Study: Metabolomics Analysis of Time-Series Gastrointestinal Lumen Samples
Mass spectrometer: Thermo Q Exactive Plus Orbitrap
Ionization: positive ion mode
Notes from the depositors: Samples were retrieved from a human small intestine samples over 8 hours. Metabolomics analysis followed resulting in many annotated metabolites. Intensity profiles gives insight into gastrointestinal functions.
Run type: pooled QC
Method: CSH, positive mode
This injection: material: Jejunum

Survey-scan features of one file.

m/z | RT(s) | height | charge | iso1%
125.1078 | 662 | 7.0e5 | - | -
130.1617 | 662 | 2.3e5 | - | -
1298.1798 | 662 | 3.5e5 | 1 | 120
689.5664 | 662 | 3.4e5 | 1 | 54
200.1928 | 662 | 2.0e5 | - | -
465.3788 | 663 | 5.5e5 | - | -
218.9207 | 663 | 2.7e5 | - | -
1063.8703 | 663 | 1.8e5 | 1 | 99
530.8628 | 663 | 2.9e5 | - | -
142.0044 | 664 | 4.1e5 | - | -
258.1509 | 664 | 1.7e5 | - | -
131.1629 | 664 | 1.2e6 | - | -
252.0467 | 664 | 2.0e5 | - | -
173.0792 | 664 | 1.8e5 | - | -
304.2624 | 665 | 2.1e5 | - | -
334.2367 | 665 | 1.9e5 | - | -
237.0766 | 665 | 1.8e5 | - | -
804.5496 | 666 | 1.5e5 | - | -
214.1096 | 666 | 3.0e5 | - | -
214.1446 | 667 | 5.2e5 | - | -
955.9383 | 667 | 7.3e5 | - | -
877.8022 | 667 | 5.8e5 | - | -
1265.0704 | 667 | 3.3e5 | 1 | 77
942.7800 | 667 | 2.6e5 | - | -
910.8637 | 667 | 2.1e5 | - | -
214.0342 | 668 | 8.1e5 | - | -
213.2279 | 668 | 2.0e5 | - | -
214.9580 | 668 | 1.8e5 | - | -
196.1809 | 668 | 1.8e5 | - | -
159.0272 | 668 | 1.7e5 | - | -
891.7698 | 669 | 9.3e5 | 1 | 40
896.8506 | 669 | 7.6e5 | - | -
925.9000 | 669 | 6.8e5 | 1 | 66
868.8307 | 669 | 6.6e5 | - | -
873.7861 | 669 | 5.3e5 | - | -
956.9413 | 669 | 2.7e5 | - | -
158.1910 | 669 | 2.3e5 | - | -
214.0680 | 669 | 2.2e5 | - | -
938.9083 | 669 | 2.0e5 | - | -
911.8766 | 669 | 1.9e5 | 1 | 39
217.4555 | 669 | 1.6e5 | - | -
864.8059 | 669 | 2.5e5 | 1 | 50
130.1617 | 669 | 2.2e5 | - | -
582.5536 | 669 | 1.8e5 | - | -
890.8198 | 670 | 5.4e5 | 1 | 59
952.9254 | 670 | 1.8e5 | - | -
918.8507 | 670 | 1.7e5 | 1 | 92
159.0273 | 670 | 1.7e5 | - | -
284.9114 | 670 | 1.7e5 | - | -
718.8551 | 670 | 1.7e5 | - | -
943.7826 | 670 | 1.6e5 | - | -
895.7771 | 671 | 5.2e5 | 1 | 73
869.7593 | 671 | 2.2e5 | - | -
352.2475 | 671 | 1.6e5 | - | -
960.8997 | 671 | 1.6e5 | 1 | 81
401.3753 | 671 | 1.5e5 | - | -
194.1183 | 671 | 2.3e5 | - | -
281.2682 | 672 | 1.8e5 | - | -
803.5473 | 673 | 3.6e5 | - | -
173.0792 | 673 | 1.6e5 | - | -
214.1025 | 673 | 1.2e6 | - | -
142.0042 | 673 | 4.4e5 | - | -
214.1508 | 674 | 5.5e5 | - | -
214.1440 | 674 | 3.9e5 | - | -
258.1508 | 674 | 2.2e5 | - | -
786.8428 | 674 | 1.7e5 | - | -
214.0713 | 674 | 3.5e5 | - | -
214.9579 | 674 | 2.3e5 | - | -
213.2282 | 674 | 2.0e5 | - | -
369.3524 | 674 | 1.5e5 | - | -
139.1235 | 675 | 8.9e5 | - | -
1248.0388 | 675 | 4.4e5 | 1 | 71
908.8683 | 675 | 5.0e5 | 1 | 60
879.8175 | 675 | 4.6e5 | - | -
1692.5326 | 675 | 3.5e5 | 1 | 136
150.0272 | 675 | 2.6e5 | - | -
214.0308 | 675 | 6.8e5 | - | -
142.0044 | 675 | 4.5e5 | - | -
893.8316 | 675 | 1.8e5 | 1 | 85
301.1957 | 677 | 3.8e5 | - | -
252.0467 | 677 | 1.9e5 | - | -
237.0769 | 677 | 1.9e5 | - | -
194.1183 | 678 | 1.8e5 | - | -
415.2742 | 678 | 4.1e5 | - | -
198.1776 | 678 | 3.2e5 | - | -
186.2225 | 678 | 2.2e5 | - | -
701.6238 | 679 | 1.3e6 | 1 | 58
717.5980 | 679 | 3.4e5 | 1 | 49
724.7007 | 679 | 2.8e5 | - | -
692.8376 | 679 | 2.6e5 | - | -
546.8333 | 679 | 2.1e5 | - | -
1025.8341 | 679 | 1.8e5 | 1 | 85
696.6686 | 680 | 4.8e5 | 1 | 54
1380.2597 | 680 | 4.5e5 | 1 | 101
962.9156 | 680 | 2.9e5 | - | -
297.2914 | 680 | 2.9e5 | - | -
1020.8792 | 680 | 1.8e5 | 1 | 62
1091.9022 | 680 | 1.6e5 | - | -
878.8217 | 680 | 8.4e5 | 1 | 62
883.7772 | 680 | 7.5e5 | - | -
352.8990 | 680 | 5.3e5 | - | -
948.8994 | 680 | 4.3e5 | - | -
931.8541 | 680 | 3.9e5 | - | -
498.9031 | 680 | 3.6e5 | - | -
1354.2422 | 680 | 3.3e5 | 1 | 106
725.7032 | 680 | 2.4e5 | - | -
196.1810 | 680 | 1.6e5 | - | -
935.8087 | 681 | 3.9e5 | 1 | 92
960.8981 | 681 | 2.3e5 | 1 | 49
912.7986 | 681 | 1.8e5 | - | -
1000.9312 | 681 | 1.8e5 | - | -
932.8682 | 681 | 8.7e5 | 1 | 57
884.7806 | 681 | 5.4e5 | - | -
930.8536 | 681 | 3.9e5 | - | -
974.9167 | 682 | 1.1e6 | 1 | 67
988.9320 | 682 | 7.4e5 | 1 | 92
925.7667 | 682 | 4.7e5 | 1 | 65
949.9037 | 682 | 2.6e5 | - | -
963.9186 | 682 | 1.8e5 | - | -
160.0151 | 682 | 1.6e5 | - | -
214.0714 | 682 | 1.9e5 | - | -
844.8005 | 683 | 1.8e5 | - | -
291.2443 | 684 | 1.8e5 | - | -
252.0469 | 684 | 1.7e5 | - | -
490.8718 | 684 | 1.6e5 | - | -
214.1024 | 685 | 1.2e6 | - | -
214.1510 | 685 | 6.1e5 | 1 | 10
198.1777 | 685 | 2.8e5 | - | -
211.1945 | 685 | 2.1e5 | - | -
214.1097 | 685 | 4.1e5 | - | -
214.0662 | 685 | 2.6e5 | - | -
804.5503 | 685 | 2.0e5 | - | -
352.2476 | 685 | 1.9e5 | - | -
334.2367 | 686 | 2.1e5 | - | -
217.1058 | 686 | 1.9e5 | - | -
321.2610 | 686 | 1.5e5 | - | -
354.8961 | 687 | 1.9e5 | - | -
786.8429 | 688 | 1.8e5 | - | -
760.8253 | 688 | 1.7e5 | - | -
750.7164 | 688 | 1.1e6 | 1 | 62
743.6137 | 688 | 7.4e5 | 1 | 50
369.3543 | 688 | 5.1e5 | 1 | 29
1380.2567 | 688 | 3.0e5 | 1 | 80
556.8626 | 688 | 3.0e5 | - | -
1117.9182 | 688 | 3.0e5 | 1 | 63
548.4695 | 688 | 1.8e5 | - | -
469.3308 | 688 | 1.6e5 | - | -
339.3466 | 688 | 1.5e5 | - | -
362.9278 | 689 | 1.2e6 | - | -
1432.2895 | 689 | 1.1e6 | 1 | 116
1427.3327 | 689 | 2.9e5 | 1 | 121
792.7626 | 689 | 2.3e5 | 1 | 73
702.8663 | 689 | 2.2e5 | - | -
749.6960 | 689 | 2.1e5 | - | -
806.7789 | 689 | 2.1e5 | - | -
210.0592 | 689 | 1.8e5 | - | -
534.8748 | 689 | 1.7e5 | - | -
214.1476 | 689 | 8.5e5 | - | -
294.9401 | 689 | 4.8e5 | - | -
315.2114 | 689 | 2.7e5 | - | -
422.3281 | 690 | 1.9e5 | - | -
566.8911 | 690 | 1.9e5 | - | -
214.1097 | 691 | 2.3e5 | - | -
214.1062 | 691 | 6.1e5 | - | -
854.8306 | 692 | 1.8e5 | - | -
598.8506 | 693 | 3.7e5 | - | -
676.8670 | 693 | 3.4e5 | - | -
252.0468 | 693 | 2.3e5 | - | -
429.2419 | 693 | 1.1e6 | 1 | 29
217.1056 | 693 | 2.7e5 | - | -
243.9427 | 693 | 1.6e5 | - | -
588.8218 | 693 | 1.5e5 | - | -
435.3235 | 694 | 9.8e5 | - | -
318.2418 | 694 | 4.9e5 | 1 | 22
213.2285 | 694 | 1.9e5 | - | -
449.3392 | 695 | 4.1e5 | 1 | 34
142.0043 | 695 | 3.5e5 | - | -
478.8456 | 695 | 1.9e5 | - | -
352.2474 | 695 | 1.8e5 | - | -
744.8546 | 696 | 3.0e5 | - | -
239.2256 | 696 | 2.9e5 | - | -
214.0645 | 696 | 1.7e5 | - | -
666.8383 | 696 | 2.0e5 | - | -
901.7664 | 696 | 1.1e6 | 1 | 67
214.0298 | 696 | 4.9e5 | - | -
1276.0705 | 696 | 3.9e5 | 1 | 57
214.1130 | 696 | 2.3e5 | - | -
936.9004 | 697 | 3.0e5 | 1 | 65
907.8484 | 697 | 3.3e5 | - | -
608.8793 | 698 | 7.0e5 | - | -
224.2017 | 698 | 2.1e5 | - | -
142.0043 | 698 | 4.4e5 | - | -
214.0361 | 699 | 6.1e5 | - | -
214.1023 | 699 | 1.2e6 | 1 | 10
131.1631 | 699 | 1.0e6 | - | -
139.1235 | 699 | 9.3e5 | - | -
540.8917 | 699 | 7.7e5 | - | -
214.0748 | 699 | 5.3e5 | - | -
214.1096 | 699 | 3.3e5 | - | -
227.2073 | 699 | 1.5e5 | - | -
214.1464 | 700 | 7.9e5 | - | -
472.9040 | 700 | 7.9e5 | - | -
336.2523 | 700 | 4.1e5 | 1 | 26
142.0044 | 700 | 3.9e5 | - | -
187.0583 | 700 | 2.6e5 | - | -
448.3520 | 700 | 1.7e5 | - | -
803.5469 | 700 | 4.4e5 | 1 | 54
304.2624 | 700 | 2.4e5 | - | -
144.1752 | 701 | 2.5e5 | - | -
320.2574 | 701 | 7.0e5 | 1 | 20
378.2996 | 701 | 1.6e5 | - | -
912.8080 | 702 | 1.7e5 | - | -
626.3508 | 702 | 1.6e5 | - | -
214.0569 | 702 | 1.6e5 | - | -
937.8243 | 702 | 5.2e5 | - | -
422.8838 | 702 | 2.1e5 | - | -
214.9581 | 702 | 1.9e5 | - | -
173.0792 | 702 | 1.9e5 | - | -
911.8075 | 703 | 2.8e5 | - | -
906.8517 | 703 | 2.6e5 | - | -
172.1339 | 703 | 1.5e5 | - | -
938.8280 | 704 | 3.2e5 | 1 | 46
932.8686 | 704 | 4.5e5 | 1 | 50
151.0972 | 705 | 1.7e5 | - | -
214.1491 | 705 | 8.0e5 | 1 | 7
1119.9346 | 705 | 2.6e5 | 1 | 94
198.1968 | 705 | 1.5e5 | - | -
420.8866 | 706 | 6.6e5 | - | -
450.3596 | 706 | 3.2e5 | - | -
394.2948 | 706 | 1.5e5 | - | -
488.8745 | 706 | 5.2e5 | - | -
410.8579 | 706 | 2.1e5 | - | -
209.2021 | 706 | 1.9e5 | - | -
216.9235 | 707 | 7.5e5 | - | -
158.9647 | 707 | 4.9e5 | - | -
198.1776 | 707 | 3.0e5 | 1 | 23
283.2839 | 707 | 2.1e5 | - | -
399.3962 | 707 | 2.0e5 | - | -
350.2556 | 707 | 1.8e5 | - | -
383.3645 | 708 | 6.4e5 | - | -
385.3805 | 708 | 4.9e5 | - | -
534.4540 | 708 | 2.4e5 | - | -
391.2561 | 708 | 2.1e5 | - | -
242.1218 | 708 | 3.8e5 | - | -
750.7143 | 709 | 5.3e5 | - | -
746.6327 | 709 | 5.2e5 | - | -
371.3173 | 709 | 6.2e5 | - | -
367.4009 | 709 | 5.2e5 | - | -
1417.3471 | 710 | 6.1e5 | - | -
447.3486 | 710 | 1.1e6 | - | -
145.1017 | 710 | 1.1e6 | - | -
205.1959 | 710 | 1.0e6 | - | -
386.3789 | 710 | 1.0e6 | - | -
245.2274 | 710 | 1.0e6 | - | -
201.1645 | 710 | 9.8e5 | - | -
131.0860 | 710 | 9.8e5 | - | -
159.1174 | 710 | 9.2e5 | - | -
279.1602 | 710 | 8.6e5 | - | -
358.0848 | 710 | 8.3e5 | - | -
271.2429 | 710 | 7.1e5 | - | -
173.1333 | 710 | 7.0e5 | - | -
193.1958 | 710 | 6.2e5 | - | -
163.1487 | 710 | 5.8e5 | - | -
188.0546 | 710 | 5.1e5 | - | -
725.3542 | 710 | 4.9e5 | - | -
159.2646 | 710 | 4.5e5 | - | -
179.1801 | 710 | 4.5e5 | - | -
358.0987 | 710 | 4.5e5 | - | -
367.3378 | 710 | 2.8e5 | - | -
357.8471 | 710 | 2.7e5 | - | -
797.6423 | 710 | 2.5e5 | - | -
231.2115 | 710 | 2.0e5 | - | -
181.4273 | 710 | 1.2e6 | - | -
751.7116 | 710 | 1.1e6 | - | -
737.6979 | 710 | 9.3e5 | 1 | 71
159.1532 | 710 | 9.3e5 | - | -
159.0417 | 710 | 7.9e5 | - | -
745.6292 | 710 | 7.5e5 | - | -
357.8342 | 710 | 7.0e5 | 2 | 69
128.0625 | 710 | 5.9e5 | - | -
236.1685 | 710 | 4.9e5 | - | -
241.1959 | 710 | 2.4e5 | - | -
159.5884 | 710 | 1.8e5 | - | -
304.1802 | 711 | 1.1e6 | - | -
725.0538 | 711 | 1.0e6 | - | -
187.1487 | 711 | 8.7e5 | - | -
299.2746 | 711 | 8.2e5 | - | -
129.0703 | 711 | 7.5e5 | - | -
301.2902 | 711 | 7.2e5 | - | -
261.2589 | 711 | 6.7e5 | - | -
294.2441 | 711 | 4.9e5 | - | -
766.7472 | 711 | 4.6e5 | - | -
159.7000 | 711 | 2.5e5 | - | -
121.1016 | 711 | 2.5e5 | - | -
231.1239 | 711 | 2.4e5 | - | -
214.0307 | 711 | 7.9e5 | - | -
142.0044 | 712 | 4.9e5 | - | -
139.1235 | 712 | 1.0e6 | - | -
214.1017 | 713 | 1.2e6 | - | -
214.1095 | 713 | 3.5e5 | - | -
448.3527 | 713 | 2.8e5 | - | -
498.9033 | 713 | 2.7e5 | - | -
391.2563 | 713 | 1.8e5 | - | -
978.9475 | 714 | 1.3e6 | 1 | 66
913.8237 | 714 | 1.2e6 | 1 | 48
992.9628 | 714 | 9.8e5 | 1 | 85
936.9002 | 714 | 8.2e5 | 1 | 60
159.0271 | 714 | 1.7e5 | - | -
744.8549 | 714 | 1.7e5 | - | -
692.8373 | 715 | 2.1e5 | - | -
1119.9330 | 715 | 1.8e5 | - | -
566.8909 | 715 | 1.6e5 | - | -
258.1508 | 715 | 1.5e5 | - | -
341.3180 | 716 | 2.1e5 | - | -
196.1810 | 716 | 1.7e5 | - | -
429.2419 | 716 | 4.7e5 | 1 | 29
676.8668 | 716 | 2.1e5 | - | -
506.4223 | 716 | 1.8e5 | - | -
960.8995 | 717 | 3.3e5 | 1 | 56
436.3281 | 717 | 3.3e5 | - | -
288.9233 | 717 | 2.9e5 | - | -
743.6703 | 717 | 2.2e5 | 1 | 60
934.8826 | 717 | 2.0e5 | 1 | 36
732.6727 | 717 | 2.0e5 | - | -
334.2367 | 717 | 1.8e5 | - | -
214.1508 | 717 | 5.9e5 | - | -
422.3281 | 717 | 1.9e5 | - | -
214.1017 | 717 | 1.2e6 | - | -
214.1477 | 717 | 8.2e5 | - | -
214.1172 | 718 | 1.8e5 | - | -
198.1776 | 718 | 2.3e5 | - | -
336.2522 | 719 | 3.9e5 | - | -
304.2624 | 719 | 1.9e5 | - | -
803.5465 | 720 | 2.5e5 | - | -
1127.0675 | 720 | 2.5e5 | 1 | 93
187.0583 | 720 | 2.1e5 | - | -
217.1057 | 720 | 1.9e5 | - | -
530.8630 | 720 | 3.1e5 | - | -
187.0624 | 720 | 3.5e5 | - | -
214.1023 | 722 | 1.3e6 | - | -
214.0305 | 722 | 6.8e5 | - | -
220.0519 | 722 | 1.6e5 | - | -
936.8992 | 723 | 4.7e5 | 1 | 69
752.7319 | 723 | 3.9e5 | 1 | 60
757.6869 | 723 | 3.8e5 | - | -
758.6902 | 723 | 3.2e5 | - | -
941.8549 | 723 | 2.0e5 | 1 | 90
1006.9768 | 723 | 1.8e5 | - | -
409.3846 | 723 | 1.7e5 | - | -
362.0191 | 724 | 1.6e5 | - | -
214.0337 | 724 | 8.9e5 | - | -
391.3159 | 724 | 1.9e5 | - | -
988.9295 | 724 | 1.8e5 | - | -
292.2276 | 724 | 1.5e5 | - | -
760.8285 | 725 | 2.9e5 | 1 | 61
462.8753 | 725 | 1.6e5 | - | -
214.0644 | 725 | 2.4e5 | - | -
236.1686 | 726 | 1.6e5 | - | -
214.1451 | 726 | 7.8e5 | - | -
196.1665 | 726 | 3.9e5 | - | -
366.3746 | 726 | 2.5e5 | - | -
195.1236 | 726 | 2.0e5 | - | -
214.1202 | 726 | 1.7e5 | - | -
419.3172 | 726 | 1.5e5 | - | -
1195.1302 | 727 | 2.5e5 | 1 | 83
451.3630 | 727 | 2.1e5 | - | -
216.0814 | 727 | 1.6e5 | - | -
198.1776 | 728 | 2.9e5 | - | -
218.0853 | 728 | 2.2e5 | - | -
142.0044 | 729 | 4.6e5 | - | -
214.1504 | 729 | 8.5e5 | - | -
213.2284 | 729 | 2.2e5 | - | -
214.9578 | 729 | 2.2e5 | - | -
225.1970 | 730 | 3.0e5 | - | -
256.0474 | 730 | 1.9e5 | - | -
343.3333 | 730 | 3.3e5 | - | -
788.8619 | 730 | 1.6e5 | - | -
125.1079 | 731 | 8.9e5 | - | -
298.2753 | 731 | 3.8e5 | - | -
297.2915 | 731 | 3.5e5 | - | -
354.3131 | 731 | 1.6e5 | - | -
422.3283 | 732 | 1.8e5 | - | -
122.0969 | 732 | 1.7e5 | - | -
450.3595 | 732 | 5.5e5 | - | -
399.3963 | 732 | 3.9e5 | - | -
186.2225 | 732 | 3.1e5 | - | -
159.0272 | 732 | 1.7e5 | - | -
214.1021 | 733 | 1.3e6 | - | -
214.1472 | 733 | 9.0e5 | 1 | 8
448.3523 | 733 | 2.5e5 | - | -
515.4261 | 733 | 1.9e5 | - | -
138.1283 | 733 | 1.7e5 | - | -
394.2950 | 733 | 1.7e5 | - | -
158.0353 | 733 | 1.5e5 | - | -
297.2632 | 734 | 3.2e5 | - | -
291.2443 | 734 | 2.8e5 | - | -
1092.9942 | 734 | 2.7e5 | 1 | 54
167.0347 | 734 | 2.6e5 | - | -
466.3816 | 734 | 1.8e5 | - | -
310.2389 | 734 | 1.8e5 | - | -
